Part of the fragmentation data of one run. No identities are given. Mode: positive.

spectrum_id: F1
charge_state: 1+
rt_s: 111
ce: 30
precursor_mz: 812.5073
m_z: [812.5086,184.0736,124.9999,86.0966]
I: [1105,10000,508,1032]

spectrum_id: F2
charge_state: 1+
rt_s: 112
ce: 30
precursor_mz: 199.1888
m_z: [199.1889,74.0966]
I: [10000,155]

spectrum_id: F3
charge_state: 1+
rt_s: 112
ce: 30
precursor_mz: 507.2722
m_z: [507.2720,359.1829]
I: [10000,105]

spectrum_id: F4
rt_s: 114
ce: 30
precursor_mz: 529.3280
m_z: [304.1989,263.1683,133.1013]
I: [1134,901,10000]

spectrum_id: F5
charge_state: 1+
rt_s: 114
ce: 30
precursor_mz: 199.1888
m_z: [199.1889,80.9480,74.0965]
I: [10000,82,165]

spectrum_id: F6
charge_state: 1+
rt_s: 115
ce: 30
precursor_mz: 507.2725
m_z: [507.2723,359.1825]
I: [10000,115]

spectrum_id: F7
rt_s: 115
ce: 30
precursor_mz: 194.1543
m_z: [194.1541,135.0442,129.0731,104.0708,98.0604]
I: [10000,444,93,208,171]

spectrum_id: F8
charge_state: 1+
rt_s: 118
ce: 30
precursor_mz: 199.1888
m_z: [199.1889,83.0856,74.0966]
I: [10000,72,169]

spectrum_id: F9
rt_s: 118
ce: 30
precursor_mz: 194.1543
m_z: [194.1542,135.0443,129.0727,104.0708,98.0600]
I: [10000,361,83,176,152]

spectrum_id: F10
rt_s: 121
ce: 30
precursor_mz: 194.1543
m_z: [194.1542,135.0442,129.0730,104.0708,98.0602]
I: [10000,420,83,163,150]

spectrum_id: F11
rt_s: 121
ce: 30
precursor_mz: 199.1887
m_z: [199.1889,83.0857,74.0965]
I: [10000,75,160]

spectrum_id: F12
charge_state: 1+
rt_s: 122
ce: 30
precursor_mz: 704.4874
m_z: [704.4886,184.0736,125.0000,86.0966]
I: [1039,10000,408,840]

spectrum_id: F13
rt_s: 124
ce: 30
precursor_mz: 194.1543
m_z: [194.1541,135.0443,104.0709,98.0601]
I: [10000,449,178,131]

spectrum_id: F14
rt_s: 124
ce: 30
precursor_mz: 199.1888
m_z: [199.1889,74.0965]
I: [10000,188]

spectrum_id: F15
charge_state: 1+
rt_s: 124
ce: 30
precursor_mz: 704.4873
m_z: [704.4875,184.0736,125.0000,86.0966]
I: [953,10000,422,868]

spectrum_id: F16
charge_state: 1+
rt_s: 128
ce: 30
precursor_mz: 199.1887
m_z: [199.1890,100.0759,74.0965]
I: [10000,82,189]

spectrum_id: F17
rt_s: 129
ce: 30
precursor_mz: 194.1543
m_z: [194.1542,135.0442,129.0734,104.0706,98.0603]
I: [10000,448,133,275,159]

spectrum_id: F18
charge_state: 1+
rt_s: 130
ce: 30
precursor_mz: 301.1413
m_z: [301.1437,219.1488,136.1239,106.0653,78.1114]
I: [10000,73,79,130,80]

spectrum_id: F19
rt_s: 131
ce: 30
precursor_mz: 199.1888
m_z: [199.1889,74.0964]
I: [10000,137]

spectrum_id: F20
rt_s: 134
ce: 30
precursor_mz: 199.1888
m_z: [199.1889,74.0966]
I: [10000,152]

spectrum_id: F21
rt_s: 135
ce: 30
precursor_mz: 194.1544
m_z: [194.1542,135.0443,129.0734,104.0706,98.0602]
I: [10000,440,70,177,129]

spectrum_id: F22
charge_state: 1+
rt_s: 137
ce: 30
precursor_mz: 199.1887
m_z: [199.1890,74.0967]
I: [10000,147]

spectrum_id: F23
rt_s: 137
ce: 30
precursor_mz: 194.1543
m_z: [194.1542,135.0441,129.0730,104.0707,98.0601]
I: [10000,392,104,297,120]

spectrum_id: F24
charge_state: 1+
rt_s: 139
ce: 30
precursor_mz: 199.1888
m_z: [199.1890,84.0890,74.0968]
I: [10000,77,165]

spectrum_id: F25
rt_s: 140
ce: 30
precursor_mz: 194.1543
m_z: [194.1541,135.0444,129.0732,104.0708,98.0600]
I: [10000,429,97,222,117]

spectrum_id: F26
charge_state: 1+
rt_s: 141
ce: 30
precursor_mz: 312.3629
m_z: [312.3627,78.0921,78.0871]
I: [10000,51,60]

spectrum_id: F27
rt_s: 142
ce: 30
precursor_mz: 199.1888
m_z: [199.1889,74.0966]
I: [10000,173]

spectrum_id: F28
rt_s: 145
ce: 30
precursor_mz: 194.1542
m_z: [194.1541,135.0442,129.0734,104.0707,98.0601]
I: [10000,425,150,388,112]

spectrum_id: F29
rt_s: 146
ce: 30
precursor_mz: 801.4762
m_z: [801.4843,491.2620,185.0769,184.0735,125.0000,86.0965]
I: [5103,549,1360,10000,444,781]

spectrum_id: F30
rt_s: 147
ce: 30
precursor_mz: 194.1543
m_z: [194.1542,135.0442,104.0708,98.0602]
I: [10000,464,185,171]

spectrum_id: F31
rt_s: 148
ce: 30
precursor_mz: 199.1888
m_z: [199.1890,74.0967]
I: [10000,153]

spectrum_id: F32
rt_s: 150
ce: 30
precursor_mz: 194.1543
m_z: [194.1542,135.0441,129.0732,104.0708,98.0601]
I: [10000,399,86,160,132]

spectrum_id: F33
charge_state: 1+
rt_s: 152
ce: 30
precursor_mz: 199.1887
m_z: [199.1889,100.0765,74.0965]
I: [10000,55,133]

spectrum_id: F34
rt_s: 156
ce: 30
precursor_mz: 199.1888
m_z: [199.1888,74.0965]
I: [10000,138]

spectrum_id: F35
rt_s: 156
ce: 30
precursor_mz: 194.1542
m_z: [194.1541,135.0442,129.0732,104.0708,98.0602]
I: [10000,412,154,392,108]

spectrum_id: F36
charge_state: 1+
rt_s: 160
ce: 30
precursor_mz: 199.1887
m_z: [199.1890,74.0965]
I: [10000,162]

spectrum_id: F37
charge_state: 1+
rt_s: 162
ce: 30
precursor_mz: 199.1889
m_z: [199.1889,80.9478,74.0967]
I: [10000,77,172]

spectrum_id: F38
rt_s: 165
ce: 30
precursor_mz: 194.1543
m_z: [194.1542,135.0443,129.0728,104.0707,98.0601]
I: [10000,370,123,201,112]

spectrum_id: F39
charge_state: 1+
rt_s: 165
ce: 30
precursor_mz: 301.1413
m_z: [301.1425,218.0886]
I: [10000,112]

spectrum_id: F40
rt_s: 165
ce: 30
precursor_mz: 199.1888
m_z: [199.1889,74.0965]
I: [10000,146]

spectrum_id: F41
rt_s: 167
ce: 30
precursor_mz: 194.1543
m_z: [194.1541,135.0440,129.0731,104.0709,98.0602]
I: [10000,421,146,393,133]

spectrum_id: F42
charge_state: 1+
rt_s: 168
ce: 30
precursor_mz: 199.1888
m_z: [199.1889,100.0754,80.9478,74.0964]
I: [10000,73,84,149]

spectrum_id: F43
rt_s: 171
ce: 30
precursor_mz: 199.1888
m_z: [199.1889,164.1516,156.1380,128.1069,100.0758,86.0599,74.0965]
I: [10000,84,74,102,118,97,137]

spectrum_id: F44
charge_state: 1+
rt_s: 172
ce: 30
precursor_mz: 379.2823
m_z: [379.2821,94.8160]
I: [10000,103]

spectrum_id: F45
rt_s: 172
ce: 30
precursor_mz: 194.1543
m_z: [194.1542,135.0443,129.0728,104.0708,98.0603]
I: [10000,359,124,249,98]

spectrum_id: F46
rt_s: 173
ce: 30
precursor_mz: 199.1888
m_z: [199.1889,100.0761,74.0965]
I: [10000,76,160]

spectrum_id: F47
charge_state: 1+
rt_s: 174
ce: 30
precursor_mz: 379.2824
m_z: [379.2823,304.2195]
I: [10000,67]

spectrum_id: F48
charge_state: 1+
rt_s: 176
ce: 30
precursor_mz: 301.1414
m_z: [301.1427,107.0681]
I: [10000,51]

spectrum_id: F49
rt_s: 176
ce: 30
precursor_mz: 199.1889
m_z: [199.1890,100.0760,74.0966]
I: [10000,79,187]

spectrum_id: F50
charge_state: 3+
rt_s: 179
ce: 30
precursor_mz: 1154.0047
m_z: [1304.2926,1230.7615,604.3004,485.2430,390.1693,372.1589,354.1483,289.1217,120.0808,86.0965]
I: [2196,1888,2048,5620,4377,10000,2563,2380,2106,6157]

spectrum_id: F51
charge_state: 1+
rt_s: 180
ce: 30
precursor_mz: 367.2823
m_z: [367.2823,212.6425]
I: [10000,260]

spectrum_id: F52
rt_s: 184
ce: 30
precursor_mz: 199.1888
m_z: [199.1889,100.0756,74.0964]
I: [10000,87,156]

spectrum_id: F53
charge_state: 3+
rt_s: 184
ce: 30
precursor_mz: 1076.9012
m_z: [873.4951,774.4068,685.3219,675.3580,503.2174,489.2784,404.1490,376.1537,291.0648,86.0966]
I: [2585,4360,2959,4541,4707,5576,10000,5986,6465,6748]

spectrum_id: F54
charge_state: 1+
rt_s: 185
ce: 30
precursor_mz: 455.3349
m_z: [455.4842,455.3345]
I: [90,10000]

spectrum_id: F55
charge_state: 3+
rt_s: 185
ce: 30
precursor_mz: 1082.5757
m_z: [873.4949,774.4203,685.3229,675.3579,503.2161,489.2783,404.1496,376.1536,291.0650,86.0966]
I: [4148,5615,3750,6421,5269,6826,10000,6143,6880,9727]

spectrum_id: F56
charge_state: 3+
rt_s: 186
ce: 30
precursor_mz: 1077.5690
m_z: [873.4949,774.4054,685.3224,675.3574,503.2166,489.2785,404.1490,376.1535,291.0646,86.0965]
I: [2913,4285,2861,4917,4727,5557,10000,6001,6807,6255]

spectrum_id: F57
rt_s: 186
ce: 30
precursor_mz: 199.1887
m_z: [199.1889,100.0758,74.0965]
I: [10000,79,138]

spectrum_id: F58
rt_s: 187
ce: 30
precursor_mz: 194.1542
m_z: [194.1541,135.0442,129.0736,104.0708,98.0600]
I: [10000,387,128,307,103]

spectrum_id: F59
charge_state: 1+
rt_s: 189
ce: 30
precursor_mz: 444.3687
m_z: [304.2179,177.7692,100.8199,74.9082,73.9443]
I: [10000,6484,6484,6060,5737]

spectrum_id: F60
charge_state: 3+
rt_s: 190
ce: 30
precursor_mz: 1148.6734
m_z: [1479.8689,1304.7996,1304.2988,1230.7753,487.2590,469.2484,374.1747,356.1642,273.1272,86.0965]
I: [2395,2505,3315,2927,2612,5742,4792,10000,3643,8174]

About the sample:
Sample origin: Arabidopsis thaliana
MS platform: Thermo Q Exactive HF hybrid Orbitrap
Material: plant tissue
Method: lipidomics, CSH C18, positive mode
Project: Arabidopsis Nit1 knockout metabolomics
